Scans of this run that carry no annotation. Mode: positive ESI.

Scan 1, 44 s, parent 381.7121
136.0764 100
215.1379 28
129.1034 23
119.0491 8
292.1327 8
147.0419 7
239.1526 6
137.0796 6
181.0981 6
240.1345 6
110.0717 5
367.2083 5
257.1661 5
343.2304 4
84.0803 4
381.7155 4

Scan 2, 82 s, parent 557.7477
187.1075 100
357.1834 34
244.1430 18
266.1056 18
384.1926 16
410.2115 15
245.0982 14
372.1246 14
319.1379 14
136.0791 13
159.0818 13
555.2518 13
182.0717 13
86.0563 12
363.0991 12
153.0675 12
242.1529 12
281.9915 12
334.0698 12
117.0765 11
381.6813 11
514.2331 11

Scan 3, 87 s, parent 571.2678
571.2681 100
187.1088 13
167.0826 9
255.1468 5
158.0915 4
100.0437 3
127.0864 3
243.0898 3
367.1668 3
234.1064 2
230.1512 2
312.1712 2
331.1542 2
143.0758 2
261.1221 2
268.0947 2
115.0849 2
385.1733 2
114.1056 2
569.2960 2
167.0295 2
284.1303 2

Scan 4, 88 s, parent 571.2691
571.2650 100
167.0826 20
187.1092 16
569.2942 13
127.0874 10
155.0823 9
255.1440 8
268.0985 7
158.0990 7
215.1146 6
363.1001 6
417.1835 6
195.0775 6
230.1487 6
175.1131 5
243.0832 5
270.1460 4
367.1553 4
443.2279 4
140.0874 4
122.0638 4
430.6508 4

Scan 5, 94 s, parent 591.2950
591.2946 100
332.1485 39
110.0706 19
582.2910 15
235.0922 14
251.1506 13
474.2460 12
425.7170 11
129.1028 10
138.0537 10
240.1326 10
178.1347 9
219.0780 9
86.0579 9
223.1572 7
474.7488 7
84.0787 7
517.7668 6
157.1004 6
582.7904 6
460.2422 6
302.1661 6

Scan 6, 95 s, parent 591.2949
591.2952 100
332.1476 48
223.1571 29
110.0720 27
251.1508 14
178.1344 12
474.2516 12
333.1462 11
138.0538 10
148.0625 9
517.7633 9
474.7557 8
219.0794 8
361.2029 7
129.1041 7
424.7182 7
138.0695 7
582.7939 6
84.0806 6
197.1321 5
157.1006 5
379.2127 5

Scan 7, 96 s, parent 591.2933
591.2936 100
332.1461 50
110.0718 28
223.1565 24
178.1370 16
251.1513 12
185.0920 8
235.0938 8
129.1011 8
518.2629 8
425.7184 7
333.1502 7
426.2222 5
474.2516 5
474.7483 5
460.2574 5
517.7727 5
157.0964 4
148.0604 4
294.1841 4
518.3002 4
361.1973 3

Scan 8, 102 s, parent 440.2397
155.0813 100
127.0867 81
440.2419 38
255.1482 32
411.7256 31
143.0804 25
86.0597 25
86.0980 21
325.1894 19
312.1645 17
171.1142 16
278.1479 15
250.1557 13
183.1531 13
142.0498 12
152.0831 11
431.2362 10
211.1431 10
240.1814 10
171.0846 9
211.1172 8
132.0473 8

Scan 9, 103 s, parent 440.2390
155.0822 100
127.0872 89
411.7298 42
240.1707 38
86.0975 32
325.1908 30
143.0818 25
183.1500 22
86.0589 19
278.1516 19
255.1447 18
171.0776 17
425.2200 14
199.1118 12
241.1755 12
412.2285 11
128.0909 11
156.0853 11
440.2380 10
268.1643 10
228.1013 9
297.1935 9

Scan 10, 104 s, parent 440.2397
155.0829 100
127.0874 82
86.0976 26
240.1731 17
325.1911 16
440.2400 16
171.0777 15
143.0849 14
183.1503 13
297.1921 9
86.0587 9
412.7304 9
255.1456 9
244.1273 9
278.1442 8
431.7236 8
250.1499 7
116.0754 7
285.1569 7
312.1659 7
112.0865 6
269.1681 6

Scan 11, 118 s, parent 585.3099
368.1855 100
368.6865 44
301.1092 22
227.1380 21
360.1570 20
369.1939 17
265.0899 16
359.1801 13
283.0975 12
360.6661 10
329.0986 9
264.1252 9
143.0797 9
303.0651 9
244.1330 7
472.2509 7
255.1122 7
319.1156 6
347.1131 6
285.0595 6
84.0774 6
266.0864 6

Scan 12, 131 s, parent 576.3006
314.1727 100
576.3010 53
217.1212 29
419.7221 28
266.1272 23
110.0719 23
155.0939 19
315.1741 17
235.1197 16
428.2155 16
468.2465 15
363.1791 14
331.1615 13
420.2222 12
245.1291 12
573.3091 9
468.7463 8
120.0802 7
207.1254 7
249.0997 6
500.2388 5
405.7243 5

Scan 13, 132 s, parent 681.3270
681.3287 100
187.1096 27
215.1388 22
454.2284 20
155.0841 18
214.1299 15
127.0880 15
678.3320 14
357.1770 12
513.2407 12
197.1025 11
300.1147 11
268.1286 10
143.0814 10
559.7690 10
171.0779 9
188.1098 9
588.2717 9
228.1422 8
494.1676 8
129.1023 8
641.2997 7

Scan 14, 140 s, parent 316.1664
272.1363 100
229.1557 41
188.0947 21
104.0538 18
200.1512 15
112.0874 12
273.1383 11
183.1250 10
255.1107 9
213.0873 9
230.1572 6
86.0974 6
292.1639 6
227.1140 5
202.0937 5
157.1085 4

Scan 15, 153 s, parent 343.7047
229.1562 100
214.1311 42
142.0986 36
169.1095 26
186.1370 22
112.0874 20
156.0961 17
127.0870 15
155.0829 14
230.1591 14
120.0806 13
197.1048 12
311.1845 11
183.1508 9
157.1096 9
217.1354 7
140.0834 6
86.0973 5
215.1331 5
154.0996 5

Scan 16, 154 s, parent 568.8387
230.1150 100
226.1197 18
231.1185 11
129.1023 8
213.0879 8
339.2053 7
198.1249 6
86.0967 5

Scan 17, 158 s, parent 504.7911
230.1148 100
226.1197 16
213.0879 12
231.1174 10
468.2476 8
339.2045 7
197.1294 6
198.1246 5
133.0614 5
325.1897 5
86.0966 4
438.2710 4
101.0711 4

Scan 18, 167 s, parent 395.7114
136.0754 100
229.1554 86
120.0805 77
86.0973 56
217.1347 41
261.1268 36
245.1298 34
233.1293 30
227.1186 29
127.0870 28
155.0808 21
383.2359 17
130.0670 17
91.0519 16
290.1521 15
318.1454 15
286.1754 14
183.1496 14
239.0912 13
302.1504 12
137.0808 12
255.1160 11

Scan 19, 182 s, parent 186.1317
145.1043 100
163.1156 89
127.0969 35
75.0283 33
186.1328 30
115.0761 20
99.0627 17
167.1391 12
140.1075 10
164.1178 10
111.0628 10
124.1196 10
128.0941 10
163.7941 10
182.1208 10
121.0996 9
123.1170 9
89.0402 9
145.0717 9
125.9546 7
168.1446 7
76.9339 6

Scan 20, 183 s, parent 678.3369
325.1420 100
240.0524 75
258.0636 62
353.1387 48
211.1453 39
326.2086 37
183.1517 34
563.2742 26
212.0594 19
326.1468 16
675.3562 12
450.1883 11
116.0705 9
229.1624 9
259.0710 9
241.0506 9
86.0984 9
184.1542 7
354.1440 7
327.2105 6
564.2821 6
317.2172 6

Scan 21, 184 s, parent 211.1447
211.1472 100
86.0947 18
183.1520 11
109.1007 9
127.0128 6
178.0719 5
177.1621 5
154.0681 4
83.0919 4
193.1613 3
114.0890 3
126.0915 3
194.0603 3
155.1543 3

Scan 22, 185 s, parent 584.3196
326.2086 100
211.1456 83
356.1725 73
259.1182 67
231.1256 65
146.0345 62
164.0454 33
183.1476 27
327.2123 25
357.1840 19
232.1265 18
229.1537 16
469.2582 14
344.1763 10
169.0782 9
256.0840 8
386.6892 8
499.0806 8
86.0927 7
212.1007 7
215.0995 7
445.2275 7

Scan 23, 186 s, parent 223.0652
207.0331 100
223.0623 79
209.0117 61
191.0017 54
149.0248 47
177.0526 31
98.9929 27
151.9999 23
116.0452 22
162.9726 21
97.0237 19
194.9953 18
95.0845 17
135.0622 17
178.9642 17
189.0233 16
158.9660 15
155.0096 14
177.1725 14
208.0364 14
121.0377 13
210.0112 13

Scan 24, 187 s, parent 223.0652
207.0343 100
223.0639 34
190.9978 28
209.0179 21
149.0242 17
208.0315 15
121.0428 12
125.0974 11
164.9816 11
180.9787 11
119.0899 11
136.0331 10
187.0760 10
210.9460 9
169.0798 7
210.9904 7
181.9742 6
192.0019 6
133.0303 6
178.1580 6
172.1226 5
194.9959 5

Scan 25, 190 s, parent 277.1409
277.1420 100
203.1012 12
172.0977 11
137.0945 10
152.1447 10
153.0873 9
201.1292 9
231.0956 9
204.0683 9
209.1156 9
235.1345 9
119.0916 8
123.0840 8
155.1098 8
158.0591 8
121.0592 7
166.0391 7
191.0146 7
233.1320 7
170.9635 7
222.1142 7
128.0546 7

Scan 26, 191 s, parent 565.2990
193.0994 100
230.1122 87
213.0885 35
221.0930 29
198.1227 24
226.1260 23
194.1024 20
122.0243 16
227.1201 15
468.2382 15
446.1982 13
84.0831 12
133.0614 12
175.0899 11
231.1136 11
120.0787 11
215.1426 10
81.0205 10
222.0996 10
276.1596 8
500.9789 8
559.3037 8

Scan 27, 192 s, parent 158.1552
158.1568 100
128.0690 14
102.0979 14
105.0732 13
97.1037 8
139.1120 8
142.9640 7
150.9747 7

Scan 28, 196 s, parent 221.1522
191.0030 100
207.0321 69
209.0150 51
121.0298 29
123.0791 29
209.9547 28
180.1662 26
137.1017 25
209.0419 25
145.0641 20
121.1185 19
139.0055 19
177.0454 19
134.1058 18
208.0341 17
194.1043 15
165.0534 13
191.0654 13
203.1119 11
133.0064 10

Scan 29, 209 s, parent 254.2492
254.2477 100
98.9839 10
100.0787 10
132.0891 10
212.2436 10
194.1950 9
245.0432 9
151.1509 9
238.0818 9
83.0847 9
111.0837 8
179.1437 8
211.2070 8
209.1258 8
139.0785 7
86.0595 7
97.1039 7
123.0801 7
179.1817 7
180.0865 7
183.1329 7
80.9681 7

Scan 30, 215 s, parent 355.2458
355.2456 100
353.2256 16
331.3132 13
124.0737 9
95.0082 9
168.0007 8
197.0987 8
85.1012 7
99.9910 7
142.0774 7
148.0529 7
121.0310 7
163.0478 7
127.1177 6
143.0159 6
77.0069 6
109.0303 6
157.0991 6
157.0684 6
207.1034 6
132.1010 6
151.1513 6

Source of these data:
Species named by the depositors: Homo sapiens
MS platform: maXis
This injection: material: culture supernatant; extract: SPE, 100% methanol elution; strain: Lactobacillus crispatus EX533959VC07; medium: brain heart infusion broth; setting: aerobic; method: C18 reverse phase, positive ESI, maXis Impact HD
Study: HMP cultures full set
